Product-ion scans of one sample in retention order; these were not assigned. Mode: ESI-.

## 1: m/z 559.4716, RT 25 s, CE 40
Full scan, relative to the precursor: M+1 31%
201.0717, int 30
202.0788, int 98
203.0513, int 4
203.0870, int 100
255.2345, int 6
281.2481, int 5
314.9284, int 3
559.4714, int 10

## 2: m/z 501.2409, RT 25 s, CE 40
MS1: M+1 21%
50.9652, int 3
59.0138, int 14
61.9885, int 3
134.9812, int 3
141.0170, int 11
201.0709, int 32
202.0788, int 100
203.0868, int 98
203.1659, int 3
246.8535, int 3
255.2341, int 21
337.2369, int 12

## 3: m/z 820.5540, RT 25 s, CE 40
61.9884, int 46
201.0715, int 33
202.0788, int 100
202.9804, int 4
203.0872, int 97
255.2333, int 6
256.2372, int 6
281.2489, int 10
282.2531, int 10
283.2570, int 3
490.1855, int 3
546.5878, int 3
712.5034, int 3
746.5573, int 8

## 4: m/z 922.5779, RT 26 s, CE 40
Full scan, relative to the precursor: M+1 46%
59.0139, int 16
61.9885, int 5
141.0173, int 9
201.0714, int 25
202.0788, int 95
202.9777, int 3
203.0871, int 100
286.9908, int 3
843.4902, int 3

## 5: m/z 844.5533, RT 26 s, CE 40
59.0138, int 18
61.9883, int 41
78.9590, int 6
146.9666, int 4
201.0715, int 31
202.0788, int 100
202.9773, int 4
203.0869, int 99
279.2332, int 28
280.2369, int 5
281.2487, int 30
283.2642, int 12
307.2634, int 5
770.5666, int 17

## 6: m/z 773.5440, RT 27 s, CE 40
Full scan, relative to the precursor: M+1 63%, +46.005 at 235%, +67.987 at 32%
61.9883, int 3
104.9244, int 2
146.9666, int 2
158.1461, int 2
201.0717, int 34
202.0788, int 98
202.9786, int 2
203.0870, int 100
253.2190, int 3
481.3338, int 2
504.8393, int 2
586.3965, int 2

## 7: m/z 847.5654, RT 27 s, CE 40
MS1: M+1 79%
61.9885, int 15
146.9658, int 2
201.0716, int 29
202.0788, int 91
202.9769, int 3
203.0872, int 100
331.9290, int 2
812.7076, int 2

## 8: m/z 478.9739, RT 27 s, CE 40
53.0012, int 2
201.0719, int 29
202.0788, int 91
203.0873, int 100
242.9854, int 3
392.9757, int 2

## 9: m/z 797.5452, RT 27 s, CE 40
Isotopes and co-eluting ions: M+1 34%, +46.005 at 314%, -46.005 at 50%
201.0717, int 33
202.0575, int 2
202.0788, int 94
202.9768, int 4
203.0871, int 100
422.9167, int 2

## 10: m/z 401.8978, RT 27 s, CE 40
61.9885, int 13
139.1518, int 2
146.9664, int 9
201.0718, int 27
202.0788, int 100
203.0869, int 93

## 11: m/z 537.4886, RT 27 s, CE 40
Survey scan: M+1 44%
61.9883, int 3
201.0716, int 38
202.0788, int 98
202.9776, int 4
203.0869, int 100
455.3189, int 5
480.4106, int 2
537.4910, int 7

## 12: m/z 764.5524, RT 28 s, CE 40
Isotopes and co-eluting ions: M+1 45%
61.9884, int 19
78.9594, int 6
146.9656, int 2
201.0713, int 38
202.0788, int 99
203.0874, int 100
227.2023, int 7
255.2337, int 8
265.7358, int 2
548.5319, int 2
690.5197, int 3

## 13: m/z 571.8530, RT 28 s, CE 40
61.9886, int 9
146.9663, int 5
187.0504, int 2
201.0720, int 35
202.0788, int 92
203.0870, int 100
399.7110, int 2

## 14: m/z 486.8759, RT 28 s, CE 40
61.9883, int 10
131.0110, int 2
146.9663, int 9
158.0611, int 2
196.1167, int 2
201.0714, int 35
202.0788, int 97
202.9773, int 4
203.0870, int 100
301.1036, int 2

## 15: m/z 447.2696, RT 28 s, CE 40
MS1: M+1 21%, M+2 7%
59.0140, int 4
61.9883, int 4
116.9785, int 2
131.8406, int 2
201.0711, int 33
202.0788, int 100
202.9776, int 4
203.0520, int 3
203.0869, int 99
276.0245, int 2
283.2652, int 6
365.2661, int 3

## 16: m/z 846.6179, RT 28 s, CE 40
61.9884, int 9
201.0713, int 35
202.0788, int 91
203.0871, int 100
772.5804, int 2

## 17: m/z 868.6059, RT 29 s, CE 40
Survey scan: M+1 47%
61.9886, int 8
146.9666, int 6
160.1891, int 3
201.0723, int 31
202.0788, int 100
203.0870, int 95
219.0850, int 4
303.2305, int 4
552.3581, int 5
718.1609, int 4

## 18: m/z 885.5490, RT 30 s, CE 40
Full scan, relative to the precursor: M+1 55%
61.9885, int 5
78.9590, int 6
146.9660, int 3
201.0708, int 29
202.0788, int 90
202.9779, int 4
203.0868, int 100
241.0124, int 3
296.0213, int 3
885.5469, int 3

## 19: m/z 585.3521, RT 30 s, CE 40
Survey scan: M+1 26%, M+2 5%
61.9884, int 86
201.0713, int 29
202.0788, int 94
203.0869, int 100

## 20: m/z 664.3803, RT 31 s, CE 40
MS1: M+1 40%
59.0139, int 23
61.9884, int 6
101.9890, int 3
141.0168, int 17
146.9662, int 4
201.0718, int 29
202.0788, int 100
203.0873, int 85
443.2307, int 3
489.8396, int 3

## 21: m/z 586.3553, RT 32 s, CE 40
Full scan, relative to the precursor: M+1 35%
61.9884, int 49
64.9901, int 2
201.0712, int 34
202.0788, int 95
203.0870, int 100
207.0630, int 3

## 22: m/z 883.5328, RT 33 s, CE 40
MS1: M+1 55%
61.9112, int 3
61.9884, int 3
78.9592, int 3
146.9667, int 5
174.1710, int 3
201.0717, int 32
202.0553, int 5
202.0788, int 87
203.0515, int 3
203.0869, int 100
255.1947, int 3
281.2478, int 4
389.3837, int 3

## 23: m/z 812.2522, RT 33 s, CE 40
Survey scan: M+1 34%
61.9884, int 23
146.9657, int 21
201.0714, int 33
202.0788, int 100
202.9787, int 3
203.0869, int 91
245.1295, int 3
269.7336, int 3
300.3744, int 3
510.7094, int 3
514.7076, int 3
576.5184, int 3

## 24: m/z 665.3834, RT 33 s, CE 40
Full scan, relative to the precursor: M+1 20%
52.9405, int 3
53.9890, int 3
59.0140, int 11
61.9886, int 8
141.0176, int 9
201.0719, int 27
202.0788, int 100
202.9763, int 4
203.0872, int 87
203.1244, int 3
502.7148, int 3

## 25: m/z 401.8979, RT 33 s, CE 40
61.9885, int 14
146.9663, int 8
148.9500, int 3
197.8459, int 3
201.0715, int 36
202.0788, int 100
202.9781, int 5
203.0872, int 98

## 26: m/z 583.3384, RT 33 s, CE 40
59.0139, int 32
61.9884, int 35
78.9590, int 17
152.9963, int 4
168.0439, int 5
201.0712, int 20
202.0788, int 64
203.0874, int 66
224.0699, int 8
283.2645, int 54
284.2276, int 4
284.2680, int 100
508.3399, int 10
509.3451, int 76

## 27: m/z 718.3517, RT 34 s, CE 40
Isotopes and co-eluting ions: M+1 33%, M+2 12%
59.0139, int 28
61.9887, int 7
77.0791, int 3
141.0171, int 31
164.0431, int 3
201.0718, int 29
202.0788, int 90
203.0229, int 3
203.0870, int 100
367.3828, int 3

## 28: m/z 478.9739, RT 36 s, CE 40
126.0618, int 2
201.0718, int 31
202.0417, int 2
202.0788, int 100
202.9787, int 2
203.0870, int 98
281.2495, int 4
282.2536, int 3

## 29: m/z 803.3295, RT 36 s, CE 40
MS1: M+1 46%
61.9885, int 9
201.0712, int 34
202.0788, int 93
203.0870, int 100
219.0820, int 2
270.7243, int 2
335.2136, int 2
460.5285, int 2
504.8293, int 2
622.3979, int 2
719.8660, int 2
770.7767, int 2

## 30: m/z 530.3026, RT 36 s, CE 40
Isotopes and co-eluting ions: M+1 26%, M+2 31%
201.0711, int 36
202.0788, int 100
203.0868, int 98
255.2325, int 4
388.2685, int 2

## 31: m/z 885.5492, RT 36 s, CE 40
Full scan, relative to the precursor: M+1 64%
54.9561, int 2
61.9886, int 8
201.0717, int 35
202.0788, int 100
202.9764, int 3
203.0531, int 3
203.0871, int 100
219.0832, int 3
231.8108, int 2
516.9675, int 2
530.9819, int 2

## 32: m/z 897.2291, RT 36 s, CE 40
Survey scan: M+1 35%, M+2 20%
61.9883, int 12
146.9655, int 10
201.0714, int 34
202.0788, int 92
203.0870, int 100
219.0813, int 3
832.7027, int 2

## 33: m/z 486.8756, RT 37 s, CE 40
61.9884, int 15
146.9661, int 15
201.0714, int 35
202.0788, int 100
203.0872, int 91

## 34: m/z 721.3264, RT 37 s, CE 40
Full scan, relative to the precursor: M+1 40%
61.9886, int 11
201.0716, int 30
202.0788, int 86
202.9791, int 4
203.0872, int 100
330.9377, int 3

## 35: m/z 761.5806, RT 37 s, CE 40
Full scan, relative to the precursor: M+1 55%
50.9386, int 3
53.0243, int 3
61.9885, int 4
78.9592, int 21
107.0478, int 3
168.0427, int 6
201.0711, int 31
202.0788, int 100
203.0868, int 97
211.1504, int 3
317.9352, int 3
585.8589, int 3
606.9550, int 3
687.5474, int 16

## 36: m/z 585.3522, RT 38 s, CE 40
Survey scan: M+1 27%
61.9884, int 69
185.0101, int 3
195.1091, int 3
201.0712, int 29
202.0788, int 100
203.0868, int 94
224.7504, int 3
324.3088, int 3
478.8389, int 3

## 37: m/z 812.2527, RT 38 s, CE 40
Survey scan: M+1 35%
51.0337, int 3
61.9884, int 31
146.9662, int 22
201.0716, int 28
202.0788, int 97
203.0867, int 100

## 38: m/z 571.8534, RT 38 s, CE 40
61.9851, int 3
61.9883, int 14
82.0824, int 3
146.9666, int 9
201.0712, int 30
202.0788, int 100
203.0868, int 97
245.2014, int 3
247.7338, int 3
401.2845, int 3

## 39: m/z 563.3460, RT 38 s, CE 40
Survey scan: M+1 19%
61.9885, int 8
146.9667, int 6
201.0720, int 25
202.0788, int 98
202.9758, int 4
203.0868, int 100
281.2500, int 4

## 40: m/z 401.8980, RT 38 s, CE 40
61.9883, int 24
146.9664, int 19
201.0715, int 31
202.0788, int 100
203.0868, int 92

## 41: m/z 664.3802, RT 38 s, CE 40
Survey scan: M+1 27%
59.0138, int 21
61.9887, int 8
141.0175, int 16
176.1075, int 4
201.0716, int 35
202.0788, int 100
203.0871, int 91
223.9451, int 3
262.1954, int 3
621.7654, int 3

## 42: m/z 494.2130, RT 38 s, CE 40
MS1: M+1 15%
61.9884, int 9
78.9592, int 7
112.9928, int 3
152.9950, int 14
188.0549, int 4
201.0720, int 31
202.0788, int 100
203.0871, int 98
255.2332, int 4
269.2502, int 8
296.6758, int 4
332.0836, int 3
409.2339, int 5
494.2160, int 4

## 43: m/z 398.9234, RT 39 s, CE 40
61.9886, int 9
146.9666, int 6
201.0714, int 31
202.0788, int 100
203.0871, int 99
266.1252, int 3
316.2844, int 3
385.7822, int 3

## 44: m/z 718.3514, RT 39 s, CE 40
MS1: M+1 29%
53.9301, int 3
59.0140, int 14
61.9884, int 5
83.0497, int 3
97.9613, int 3
128.0751, int 3
141.0169, int 11
146.9663, int 4
201.0716, int 29
202.0788, int 100
203.0869, int 96
606.9255, int 3
623.1829, int 3

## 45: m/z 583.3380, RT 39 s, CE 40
59.0138, int 23
61.9884, int 31
78.9592, int 13
156.9044, int 3
168.0436, int 4
201.0718, int 30
202.0788, int 100
203.0872, int 95
224.0705, int 5
225.0715, int 4
283.2654, int 40
284.2679, int 60
508.3401, int 6
509.3448, int 46

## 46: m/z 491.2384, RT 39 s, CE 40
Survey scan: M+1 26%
61.9888, int 3
78.9591, int 18
147.1088, int 3
152.9960, int 40
166.8835, int 3
201.0717, int 30
202.0788, int 90
202.9773, int 4
203.0517, int 4
203.0872, int 100
238.8215, int 3
409.2362, int 10

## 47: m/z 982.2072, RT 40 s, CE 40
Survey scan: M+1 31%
61.9884, int 17
146.9663, int 17
201.0721, int 28
202.0788, int 84
203.0871, int 100
656.4282, int 3
739.2620, int 3

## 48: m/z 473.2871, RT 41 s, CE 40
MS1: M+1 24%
59.0140, int 3
68.9806, int 3
81.0628, int 3
201.0720, int 24
202.0788, int 100
203.0869, int 94
221.9969, int 3
255.2324, int 4
256.0995, int 3
295.8393, int 3
340.0255, int 3
391.2849, int 29
399.6745, int 3
473.2823, int 28

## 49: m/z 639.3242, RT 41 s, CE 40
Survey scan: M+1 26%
59.0143, int 3
61.9884, int 19
130.0518, int 3
143.9914, int 4
184.9153, int 3
201.0712, int 37
202.0788, int 90
203.0517, int 3
203.0869, int 100
266.1098, int 3
550.0670, int 3

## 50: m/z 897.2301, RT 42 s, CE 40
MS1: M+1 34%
61.9885, int 19
84.0916, int 3
124.1467, int 3
146.9660, int 21
201.0714, int 38
202.0788, int 100
203.0872, int 96
281.1277, int 3
313.1031, int 3
352.2206, int 3
430.2549, int 3
779.1979, int 3

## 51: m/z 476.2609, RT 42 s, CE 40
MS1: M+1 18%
61.9884, int 36
106.0824, int 3
124.1366, int 3
201.0715, int 38
202.0566, int 3
202.0788, int 100
203.0870, int 100
219.0822, int 4
279.2335, int 12
291.0966, int 3

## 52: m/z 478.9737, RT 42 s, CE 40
61.9887, int 4
78.9592, int 8
88.9998, int 3
196.0378, int 5
201.0722, int 34
202.0788, int 100
203.0870, int 95
274.1325, int 3
281.2491, int 30
282.2535, int 7

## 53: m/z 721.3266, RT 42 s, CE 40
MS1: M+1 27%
61.9884, int 15
143.9916, int 4
146.9658, int 4
201.0716, int 36
202.0788, int 99
202.9763, int 5
203.0872, int 100

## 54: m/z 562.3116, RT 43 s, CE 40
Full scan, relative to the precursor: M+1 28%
61.9885, int 7
103.0958, int 3
146.9663, int 5
201.0717, int 33
202.0788, int 100
203.0871, int 94
283.2657, int 8
480.3063, int 5

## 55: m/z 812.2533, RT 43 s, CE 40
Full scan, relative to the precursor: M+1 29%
61.9884, int 21
63.9531, int 3
92.9412, int 2
146.9658, int 13
201.0716, int 26
202.0788, int 100
203.0869, int 87
361.3473, int 3
774.8362, int 3

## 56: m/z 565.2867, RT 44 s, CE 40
61.9886, int 10
78.9587, int 3
201.0714, int 31
202.0788, int 100
203.0873, int 96
267.0725, int 3
283.2657, int 11
480.3072, int 5

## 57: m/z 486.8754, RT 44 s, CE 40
61.9882, int 13
146.9663, int 11
171.0228, int 3
201.0718, int 33
202.0788, int 95
203.0870, int 100
294.3385, int 3

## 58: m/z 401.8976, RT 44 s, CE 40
61.9884, int 26
129.8531, int 3
146.9662, int 17
177.0239, int 3
201.0719, int 34
202.0560, int 2
202.0788, int 99
203.0871, int 100
268.2518, int 3

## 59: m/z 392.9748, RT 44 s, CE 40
61.9885, int 8
82.0449, int 3
146.9662, int 5
201.0713, int 40
202.0788, int 98
203.0871, int 100
300.8864, int 4

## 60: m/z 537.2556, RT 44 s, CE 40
61.9885, int 8
64.9022, int 3
78.9594, int 6
201.0717, int 39
202.0788, int 100
203.0873, int 90
255.2332, int 41
480.3096, int 19
490.8303, int 3

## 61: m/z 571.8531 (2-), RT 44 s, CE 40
58.8111, int 3
59.7292, int 3
60.7547, int 3
61.9886, int 12
79.8772, int 3
116.7085, int 3
146.9662, int 13
201.0716, int 37
202.0557, int 6
202.0788, int 98
203.0872, int 100
352.8694, int 4
880.3765, int 3

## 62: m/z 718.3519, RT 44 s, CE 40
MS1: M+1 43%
59.0141, int 4
61.9884, int 4
68.9241, int 3
141.0174, int 4
201.0723, int 30
202.0788, int 100
202.9781, int 3
203.0872, int 93
255.2343, int 3

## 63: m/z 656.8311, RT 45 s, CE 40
61.9884, int 7
146.9662, int 9
201.0719, int 35
202.0788, int 97
202.9773, int 4
203.0870, int 100
606.9588, int 4

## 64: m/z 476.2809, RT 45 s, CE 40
52.9660, int 3
59.0505, int 3
61.9883, int 17
74.0365, int 3
201.0720, int 29
202.0788, int 91
203.0867, int 100
210.9674, int 3
279.2330, int 12

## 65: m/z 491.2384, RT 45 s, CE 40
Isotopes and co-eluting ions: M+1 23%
51.8966, int 3
61.9885, int 5
78.9593, int 6
146.9665, int 3
152.9965, int 12
201.0714, int 36
202.0788, int 100
203.0871, int 94
219.0841, int 4
223.8720, int 3
362.9085, int 3
409.2383, int 3
419.2245, int 3

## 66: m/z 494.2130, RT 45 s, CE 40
61.9884, int 10
78.9589, int 6
131.0013, int 3
152.9960, int 8
165.9367, int 4
201.0716, int 33
202.0788, int 100
203.0872, int 95
255.2320, int 3

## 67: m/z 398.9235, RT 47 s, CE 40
61.9886, int 10
146.9657, int 6
181.8563, int 3
201.0713, int 34
202.0788, int 90
203.0870, int 100

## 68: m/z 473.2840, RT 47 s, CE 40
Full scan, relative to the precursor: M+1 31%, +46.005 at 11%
201.0720, int 32
202.0788, int 97
203.0513, int 4
203.0873, int 100
473.2823, int 8

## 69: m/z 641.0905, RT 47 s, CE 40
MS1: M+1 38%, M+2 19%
61.9886, int 7
64.0082, int 3
71.1024, int 3
73.0140, int 2
87.1055, int 3
146.9671, int 5
201.0716, int 29
202.0788, int 96
203.0869, int 100

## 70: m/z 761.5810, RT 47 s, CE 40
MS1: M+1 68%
76.9942, int 3
78.9591, int 8
146.9664, int 5
156.9416, int 3
168.0431, int 3
201.0310, int 2
201.0717, int 32
202.0788, int 100
203.0869, int 100
531.8795, int 3
687.5474, int 6

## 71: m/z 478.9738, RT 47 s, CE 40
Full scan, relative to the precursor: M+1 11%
71.9064, int 2
196.0383, int 4
201.0717, int 30
202.0788, int 98
203.0870, int 100
281.2493, int 15
282.2516, int 6
328.6589, int 3
426.3150, int 3

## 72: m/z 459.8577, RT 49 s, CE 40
61.9884, int 12
89.0601, int 3
92.9240, int 2
146.9661, int 6
201.0712, int 28
202.0788, int 100
202.9775, int 5
203.0870, int 91
398.9786, int 3

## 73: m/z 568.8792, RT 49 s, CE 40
61.9885, int 7
123.9879, int 3
146.9659, int 4
201.0715, int 35
202.0788, int 99
203.0869, int 100
269.2513, int 3

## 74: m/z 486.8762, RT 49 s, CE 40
61.9886, int 17
129.8330, int 3
146.9664, int 13
201.0718, int 38
202.0549, int 3
202.0788, int 90
203.0871, int 100

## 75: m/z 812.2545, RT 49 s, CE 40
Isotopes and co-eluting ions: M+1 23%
61.9884, int 14
81.9277, int 3
130.0925, int 3
146.9662, int 10
183.2214, int 3
201.0719, int 38
202.0788, int 100
202.9793, int 3
203.0871, int 92
604.6673, int 3
638.1757, int 3
715.7197, int 4

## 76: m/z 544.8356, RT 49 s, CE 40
61.9887, int 11
97.8603, int 3
108.0740, int 3
146.9665, int 5
179.1262, int 3
201.0721, int 33
202.0788, int 98
203.0872, int 100

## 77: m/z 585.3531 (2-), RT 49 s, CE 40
61.9885, int 17
101.0560, int 3
106.4473, int 3
146.9659, int 4
201.0720, int 29
202.0552, int 3
202.0788, int 100
203.0504, int 6
203.0872, int 97
251.0484, int 3
275.9778, int 3
291.6143, int 3
322.6267, int 3
370.6499, int 3

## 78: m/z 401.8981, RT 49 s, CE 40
61.9883, int 32
144.8438, int 3
146.9657, int 18
201.0714, int 24
202.0788, int 100
203.0518, int 4
203.0869, int 97

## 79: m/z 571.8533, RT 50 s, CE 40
61.9884, int 14
146.9661, int 14
188.8845, int 3
201.0711, int 32
202.0788, int 100
203.0511, int 4
203.0869, int 95
231.9448, int 3
440.9831, int 3

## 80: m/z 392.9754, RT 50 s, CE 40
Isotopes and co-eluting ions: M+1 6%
61.9885, int 11
146.9660, int 6
170.1741, int 3
201.0714, int 36
202.0788, int 100
203.0869, int 92
319.0388, int 3
361.7097, int 3

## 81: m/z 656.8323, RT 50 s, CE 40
56.9753, int 3
61.9885, int 9
78.0355, int 3
128.0009, int 3
146.9662, int 10
151.8706, int 4
201.0718, int 27
202.0555, int 7
202.0788, int 100
202.9756, int 3
203.0872, int 97
480.7070, int 4
559.3947, int 3
621.1843, int 3

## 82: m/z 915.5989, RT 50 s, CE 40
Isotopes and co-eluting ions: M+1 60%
61.9885, int 9
88.1062, int 3
120.1457, int 3
146.9664, int 5
201.0715, int 26
202.0788, int 100
202.9792, int 3
203.0871, int 89
447.3804, int 3
489.3747, int 3
606.9279, int 4

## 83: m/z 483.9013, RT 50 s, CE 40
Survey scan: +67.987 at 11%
61.9885, int 5
95.0897, int 3
146.9654, int 3
201.0713, int 24
202.0788, int 100
203.0868, int 92

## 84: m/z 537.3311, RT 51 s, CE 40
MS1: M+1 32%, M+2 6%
61.9885, int 7
87.9477, int 3
196.0379, int 3
201.0714, int 34
202.0788, int 100
203.0871, int 93
211.9049, int 3
255.2341, int 10
331.3997, int 3
462.7963, int 3
480.3077, int 6
530.4996, int 3

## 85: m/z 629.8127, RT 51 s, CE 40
61.9887, int 9
146.9662, int 8
160.1683, int 3
201.0717, int 33
202.0788, int 100
203.0868, int 98

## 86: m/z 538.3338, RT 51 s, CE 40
61.9885, int 5
72.9676, int 2
82.9439, int 3
201.0716, int 24
202.0788, int 100
203.0873, int 86
236.7781, int 3
369.7616, int 3
415.3234, int 3

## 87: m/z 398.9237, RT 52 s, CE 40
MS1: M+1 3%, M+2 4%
61.9884, int 11
146.9664, int 10
171.0551, int 3
201.0714, int 32
202.0542, int 2
202.0788, int 97
203.0872, int 100
206.0085, int 3

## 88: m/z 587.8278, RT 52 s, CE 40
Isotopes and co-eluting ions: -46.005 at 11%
61.9885, int 8
135.0884, int 3
146.9662, int 7
151.9605, int 3
153.9538, int 3
201.0717, int 36
202.0788, int 100
203.0873, int 100
337.9272, int 3

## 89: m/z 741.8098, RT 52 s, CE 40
61.9885, int 7
146.9662, int 11
165.8092, int 3
192.8427, int 3
201.0715, int 34
202.0788, int 100
203.0870, int 92
332.0877, int 3
487.9458, int 3

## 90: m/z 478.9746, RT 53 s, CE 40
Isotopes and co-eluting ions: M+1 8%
173.9419, int 4
201.0298, int 3
201.0713, int 36
202.0788, int 100
203.0520, int 3
203.0871, int 100
242.9873, int 4
281.2487, int 8
286.1852, int 3
319.7918, int 3

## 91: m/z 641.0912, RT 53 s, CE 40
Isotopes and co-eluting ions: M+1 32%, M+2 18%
61.9885, int 8
75.0856, int 3
146.9662, int 8
201.0711, int 31
202.0788, int 100
203.0871, int 94
209.8380, int 3
211.1610, int 3
407.4490, int 3

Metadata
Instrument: Thermo Orbitrap Exploris 120
Method: QC scan range m/z 390-1050
Run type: pooled QC
Run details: chromatography: HILIC; Atlantis Premier BEH Z-HILIC Column (2.1 × 100 mm, 1.7 μm); material: Colon
Dataset: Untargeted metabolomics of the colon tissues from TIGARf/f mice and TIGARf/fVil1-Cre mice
